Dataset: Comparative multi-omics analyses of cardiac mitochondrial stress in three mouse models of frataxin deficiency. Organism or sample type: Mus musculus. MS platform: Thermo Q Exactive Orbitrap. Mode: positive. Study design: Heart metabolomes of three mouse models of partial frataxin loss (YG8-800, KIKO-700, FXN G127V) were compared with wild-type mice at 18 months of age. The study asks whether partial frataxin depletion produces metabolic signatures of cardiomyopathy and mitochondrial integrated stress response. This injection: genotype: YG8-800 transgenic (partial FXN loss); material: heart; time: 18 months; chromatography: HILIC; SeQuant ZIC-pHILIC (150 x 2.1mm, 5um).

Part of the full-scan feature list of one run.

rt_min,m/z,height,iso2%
6.20,251.136,1.5e6,-
6.20,457.301,1.0e6,4
6.20,114.091,9.7e5,-
6.24,83.060,5.0e6,-
6.31,83.060,4.0e6,-
6.33,159.027,2.1e6,-
6.35,114.091,9.0e5,-
6.37,81.045,1.6e6,-
6.39,137.046,4.8e6,-
6.39,124.087,5.9e5,-
6.39,175.001,5.5e5,8
6.39,200.054,5.2e5,-
6.48,165.051,5.5e5,-
6.57,182.081,4.4e5,-
6.59,83.060,2.7e6,-
6.62,118.122,1.3e6,-
6.64,144.102,1.8e6,-
6.66,76.076,1.1e6,-
6.73,81.045,1.4e6,-
6.73,178.122,7.1e5,-
6.77,76.076,4.4e6,-
6.77,262.164,2.8e6,1
6.79,166.086,8.9e6,-
6.79,120.081,2.6e6,-
6.79,114.091,9.0e5,-
6.79,210.050,4.6e5,-
6.83,151.144,7.8e6,-
6.83,76.076,5.7e6,-
6.83,152.147,4.9e5,-
6.88,215.139,7.1e5,-
6.90,163.133,7.2e5,-
6.92,114.091,9.6e5,-
6.92,205.120,6.2e5,-
6.98,132.102,7.9e6,-
7.00,432.269,5.0e5,-
7.02,204.123,3.9e8,1
7.02,407.238,8.9e6,4
7.02,226.104,3.6e6,-
7.02,144.102,9.8e5,-
7.02,85.028,8.9e5,-
7.02,145.049,8.6e5,-
7.04,132.102,8.9e6,-
7.04,205.121,1.5e6,-
7.04,86.096,8.8e5,-
7.07,204.135,9.4e5,-
7.07,618.304,4.8e5,-
7.09,83.060,5.3e6,-
7.09,196.133,2.3e6,-
7.09,81.045,1.7e6,-
7.09,204.107,4.6e5,-
7.11,321.201,7.8e5,-
7.13,182.048,4.6e5,-
7.15,152.107,4.8e5,-
7.17,136.075,5.7e5,-
7.19,123.055,1.2e6,-
7.19,114.091,9.1e5,-
7.19,257.146,7.1e5,-
7.21,118.086,7.3e7,-
7.21,176.139,5.6e6,2
7.21,119.089,4.1e6,1
7.21,140.068,1.8e6,-
7.23,155.054,5.3e5,-
7.25,171.149,1.1e6,-
7.30,137.046,6.3e6,1
7.30,291.069,3.8e6,1
7.30,269.087,2.1e6,1
7.30,114.091,9.1e5,-
7.30,332.096,4.7e5,-
7.32,220.117,2.6e6,1
7.32,242.099,1.0e6,-
7.32,307.043,7.4e5,8
7.36,155.054,3.6e6,-
7.38,86.096,5.3e5,-
7.40,248.149,4.5e7,1
7.40,132.102,5.1e6,-
7.42,212.128,5.2e5,-
7.49,176.128,4.7e6,-
7.51,162.076,1.0e6,-
7.53,83.060,3.0e6,-
7.55,165.051,1.6e6,-
7.58,128.953,5.4e5,-
7.60,171.076,6.8e5,-
7.64,141.066,4.2e5,-
7.69,138.055,4.7e6,-
7.69,162.112,5.3e5,14
7.73,83.060,2.7e6,-
7.73,141.066,6.1e5,-
7.75,165.051,1.4e6,-
7.75,205.097,1.1e6,-
7.75,188.070,6.4e5,-
7.77,266.074,9.1e5,-
7.77,244.092,8.7e5,27
7.77,112.050,6.3e5,-
7.82,150.058,5.0e6,4
7.82,133.032,5.6e5,3
7.86,130.159,8.0e5,-
7.88,114.091,8.7e5,-
7.93,165.051,1.4e6,-
7.93,141.066,7.6e5,-
7.93,104.070,6.4e5,-
8.01,74.096,4.6e5,-
8.06,130.159,7.7e5,-
8.06,196.097,7.2e5,-
8.06,227.086,4.6e5,-
8.08,104.070,1.3e6,-
8.08,136.062,4.3e5,-
8.10,171.112,7.6e5,-
8.10,88.075,4.5e5,-
8.12,176.128,1.4e7,1
8.12,83.060,2.8e6,-
8.12,81.045,1.2e6,-
8.14,130.086,1.6e6,-
8.27,104.107,2.5e6,-
8.27,184.064,6.4e5,4
8.27,182.117,6.2e5,-
8.29,192.123,2.3e6,23
8.31,168.102,8.1e5,-
8.33,118.086,7.7e6,1
8.35,170.092,2.8e6,1
8.35,124.087,6.9e5,-
8.37,104.107,1.9e7,-
8.37,241.154,3.5e6,1
8.39,160.097,3.8e6,1
8.39,168.102,9.8e5,-
8.41,116.070,1.4e7,-
8.41,117.074,7.3e5,-
8.46,114.091,8.8e5,-
8.48,104.107,2.9e7,-
8.56,83.060,3.7e6,-
8.56,229.164,9.7e5,86
8.60,229.154,1.4e8,1
8.60,230.152,1.1e6,-
8.60,251.136,8.7e5,-
8.62,160.133,3.0e6,-
8.64,229.139,4.5e5,-
8.71,165.051,2.1e6,-
8.71,206.077,1.0e6,-
8.71,181.028,4.5e5,-
8.71,122.081,4.4e5,-
8.73,128.953,4.8e5,-
8.75,122.081,5.6e5,-
8.75,162.102,5.4e5,-
8.81,162.112,2.8e8,1
8.81,163.109,1.2e6,13
8.81,171.149,1.1e6,-
8.83,160.133,1.2e8,-
8.83,104.107,1.7e7,-
8.83,161.136,1.0e7,-
8.83,321.238,1.4e6,-
8.83,323.217,1.3e6,-
8.83,81.045,1.2e6,-
8.85,184.094,1.4e6,-
8.85,162.118,1.2e6,-
8.85,162.121,8.1e5,-
8.87,146.117,1.1e7,2
8.87,168.101,4.6e6,-
8.87,114.091,9.6e5,-
8.89,265.212,2.6e6,-
8.91,104.107,1.3e8,-
8.91,105.104,5.3e5,-
8.93,124.075,1.6e6,-
8.97,83.060,2.8e6,-
9.00,182.081,2.7e6,-
9.02,86.096,1.4e6,-
9.02,123.055,1.0e6,-
9.06,126.102,4.1e6,-
9.06,86.096,2.3e6,-
9.10,106.086,3.7e6,-
9.12,139.050,1.0e6,-
9.17,357.212,3.4e6,-
9.19,170.092,1.4e7,-
9.19,106.086,5.8e6,-
9.19,130.159,7.9e5,-
9.23,118.086,2.3e6,-
9.23,83.060,2.0e6,-
9.25,125.071,4.5e5,-
9.30,171.149,9.2e5,-
9.30,175.107,8.3e5,-
9.39,234.077,8.9e5,5
9.39,176.128,6.4e5,-
9.50,165.051,9.2e5,-
9.50,171.149,9.0e5,-
9.52,104.070,1.0e6,-
9.59,171.113,7.5e5,-
9.65,162.112,9.6e5,-
9.65,133.074,5.9e5,-
9.72,262.128,3.7e6,-
9.78,786.163,1.4e6,-
9.78,176.040,4.8e5,-
9.82,280.091,6.7e5,-
9.84,241.129,1.4e6,-
9.86,249.155,4.3e5,-
9.86,678.335,4.2e5,-
9.90,258.110,1.9e7,1
9.90,81.045,1.1e6,-
9.90,132.067,1.1e6,-
9.90,132.094,4.9e5,-
9.90,132.060,4.4e5,-
9.92,90.055,5.6e6,-
9.92,389.179,2.0e6,3
9.92,132.064,6.3e5,-
9.94,83.060,3.7e6,-
9.94,132.116,5.8e5,-
9.94,132.093,5.3e5,-
9.96,114.066,4.8e6,-
9.96,136.048,1.1e6,-
9.96,656.353,1.1e6,-
9.96,87.078,5.0e5,-
9.96,72.055,4.2e5,-
9.98,132.076,8.2e8,-
9.98,133.080,3.4e7,1
9.98,133.074,8.0e6,-
9.98,525.284,8.0e6,3
9.98,154.058,3.3e6,-
9.98,264.143,1.6e6,-
9.98,852.959,4.5e5,-
10.00,263.146,9.0e7,1
10.00,83.060,3.5e6,-
10.00,787.423,9.7e5,-
10.00,918.492,5.0e5,-
10.00,115.050,4.4e5,-
10.02,132.081,4.0e6,77
10.02,394.215,8.5e5,-
10.02,72.055,4.2e5,-
10.04,114.066,6.2e6,-
10.04,156.076,2.2e6,-
10.04,132.037,5.1e5,-
10.10,120.065,4.4e6,-
10.10,123.055,1.3e6,-
10.10,416.197,7.5e5,-
10.12,90.055,1.2e7,-
10.12,230.095,5.2e6,7
10.12,285.127,1.2e6,-
10.12,245.106,9.1e5,-
10.12,126.022,6.2e5,-
10.14,361.164,1.8e6,4
10.14,186.106,1.6e6,5
10.14,343.164,1.3e6,5
10.14,81.045,1.1e6,-
10.16,90.055,1.1e7,-
10.16,252.077,6.8e5,-
10.18,178.058,7.9e5,-
10.20,156.077,2.3e7,-
10.20,110.071,5.9e5,8
10.20,169.985,4.1e5,-
10.22,143.048,5.8e5,-
10.24,262.128,5.3e7,1
10.24,398.032,4.5e5,-
10.26,118.086,2.1e6,-
10.28,146.092,6.0e5,-
10.28,95.060,4.8e5,-
10.30,126.016,7.3e5,-
10.32,247.057,1.4e6,-
10.34,110.027,3.2e6,6
10.38,248.112,2.8e7,1
10.42,126.025,4.5e6,83
10.42,126.016,4.0e6,-
10.42,126.015,1.6e6,-
10.42,130.044,4.6e5,-
10.44,143.048,2.2e7,5
10.44,108.011,2.7e6,-
10.44,148.004,1.4e6,-
10.44,893.135,4.7e5,-
10.46,126.022,6.4e8,5
10.46,251.036,6.4e7,9
10.46,167.048,4.1e7,5
10.46,501.065,1.6e7,16
10.46,376.050,1.5e7,13
10.46,127.025,1.5e7,5
10.46,626.080,9.2e6,23
10.46,127.021,5.1e6,-
10.46,518.092,4.0e6,23
10.46,393.077,2.0e6,11
10.46,751.094,1.5e6,31
10.46,876.109,1.4e6,35
10.46,114.091,1.1e6,-
10.46,643.106,7.2e5,25
10.46,768.120,6.0e5,-
10.46,80.964,5.3e5,-
10.46,697.100,5.2e5,-
10.46,252.034,4.1e5,-
10.48,127.019,2.1e6,-
10.48,147.086,5.3e5,-
10.48,147.064,4.2e5,-
10.50,126.017,4.3e6,-
10.50,84.044,3.7e6,-
10.50,147.081,2.1e6,-
10.50,101.071,2.0e6,-
10.50,772.148,9.8e5,26
10.52,522.120,5.3e6,14
10.52,647.134,2.1e6,20
10.52,272.090,1.2e6,-
10.52,897.164,6.0e5,36
10.52,397.105,5.7e5,-
10.54,147.076,4.4e8,1
10.54,130.050,1.5e8,1
10.54,171.076,1.1e7,-
10.54,114.066,4.8e6,-
10.54,148.073,3.2e6,-
10.54,104.070,2.1e6,-
10.54,81.045,1.2e6,-
10.54,136.062,5.9e5,-
10.56,101.071,2.7e6,-
10.56,131.047,6.2e5,-
10.56,543.174,4.7e5,-
10.56,102.055,4.2e5,-
10.58,84.044,4.2e6,-
10.58,293.145,2.8e6,-
10.58,171.149,1.2e6,-
10.58,358.163,5.0e5,-
10.60,169.058,1.5e6,-
10.62,384.088,4.8e6,10
10.62,163.133,7.5e5,-
10.64,104.070,3.4e6,-
10.64,169.058,2.4e6,-
10.66,406.070,5.5e5,11
10.72,574.094,6.9e5,4
10.76,309.129,4.0e6,2
10.76,198.123,5.6e5,-
10.76,291.118,5.0e5,-
10.76,168.043,5.0e5,-
10.76,246.156,4.4e5,-
10.78,114.066,3.3e6,-
10.78,81.045,1.0e6,-
10.78,130.159,8.7e5,-
10.80,220.118,6.0e5,-
10.80,170.057,4.4e5,-
10.82,133.061,8.4e6,-
10.84,118.061,8.0e6,-
10.84,106.050,7.0e5,-
10.86,227.113,1.2e7,1
10.86,76.039,2.0e6,-
10.86,159.076,1.3e6,-
10.88,664.115,3.7e7,6
10.88,231.097,5.3e5,-
10.88,210.087,4.3e5,-
10.88,233.113,4.3e5,-
10.90,332.561,1.4e7,-
10.90,216.063,8.2e6,1
10.90,123.055,5.6e6,-
10.90,200.068,1.1e6,-
10.90,542.067,8.5e5,-
10.90,298.087,6.2e5,-
10.90,371.550,4.5e5,-
10.92,73.789,1.6e6,-
10.92,686.097,9.9e5,6
10.92,150.076,6.9e5,-
10.92,73.788,5.9e5,-
10.92,218.149,4.5e5,-
10.94,106.050,7.5e6,-
10.94,239.138,4.3e5,-
10.96,212.095,4.9e7,4
10.96,83.060,3.5e6,-
10.96,81.045,1.0e6,-
10.99,176.103,4.7e7,-
10.99,399.144,4.9e6,4
10.99,113.071,9.6e5,-
10.99,194.084,9.4e5,-
10.99,200.103,6.0e5,-
10.99,426.047,5.2e5,-
11.01,160.079,9.2e5,-
11.03,261.144,1.1e7,1
11.03,198.085,1.9e6,-
11.05,351.198,6.8e5,-
11.07,116.070,4.5e5,-
11.09,159.076,1.4e7,-
11.09,177.106,3.2e6,-
11.09,370.051,1.2e6,-
11.09,177.100,5.5e5,-
11.13,260.135,1.0e6,-
11.17,559.157,2.7e6,5
11.19,348.070,8.5e7,2
11.19,695.132,3.6e6,6
11.19,288.074,1.5e6,4
11.21,531.135,4.0e6,4
11.21,270.063,1.0e6,5
11.23,184.073,1.1e8,1
11.23,262.050,3.9e6,4
11.23,185.070,4.3e5,-
11.25,83.060,3.5e6,-
11.25,367.139,1.0e6,-
11.31,245.113,2.5e6,2
11.31,130.159,8.0e5,-
11.31,162.112,7.0e5,-
11.33,83.060,3.6e6,-
11.33,118.086,2.3e6,-
11.33,81.045,1.1e6,-
11.33,655.153,4.4e5,9
11.35,136.062,7.2e6,-
11.35,137.071,6.7e5,-
11.37,132.077,6.3e7,-
11.37,147.076,8.9e6,-
11.37,126.022,4.8e6,-
11.37,90.055,6.8e5,-
11.37,133.074,6.2e5,-
11.39,308.090,3.8e7,4
11.39,615.174,7.3e5,8
11.41,137.071,8.1e5,-
11.41,519.178,7.6e5,9
11.41,84.044,6.4e5,-
